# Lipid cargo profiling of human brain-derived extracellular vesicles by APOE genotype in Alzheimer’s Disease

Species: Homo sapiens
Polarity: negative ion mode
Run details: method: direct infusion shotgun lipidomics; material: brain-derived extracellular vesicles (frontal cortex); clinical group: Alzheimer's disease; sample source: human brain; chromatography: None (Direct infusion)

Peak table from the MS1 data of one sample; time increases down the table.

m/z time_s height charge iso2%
834.950 228 3.0e4 - -
825.526 228 2.3e4 - -
675.942 229 2.8e4 - -
570.466 229 2.7e4 - -
954.928 229 2.6e4 - -
704.961 229 3.6e4 - -
736.951 229 2.9e4 - -
723.514 229 2.9e4 - -
677.492 229 2.6e4 - -
701.996 229 2.5e4 - -
558.594 229 2.2e4 - -
819.552 230 4.5e4 - -
727.474 230 4.1e4 - -
775.936 230 3.9e4 - -
862.609 230 3.0e4 - -
736.487 230 2.9e4 - -
928.930 230 2.7e4 - -
842.627 230 2.3e4 - -
670.960 230 2.2e4 - -
562.588 230 3.2e4 - -
870.553 231 2.0e4 - -
723.479 231 1.2e5 - -
852.576 231 1.2e5 - -
913.582 231 9.4e4 - -
822.529 231 9.3e4 - -
649.401 231 8.2e4 - -
892.533 231 8.0e4 - -
823.531 231 7.9e4 - -
905.658 231 7.9e4 - -
859.663 231 7.8e4 - -
932.523 231 7.0e4 - -
850.524 231 6.8e4 - -
740.538 231 6.6e4 - -
765.553 231 5.8e4 - -
844.608 231 5.7e4 - -
682.508 231 5.4e4 - -
949.530 231 5.3e4 - -
830.520 231 5.2e4 - -
700.501 231 5.1e4 - -
787.569 231 4.8e4 - -
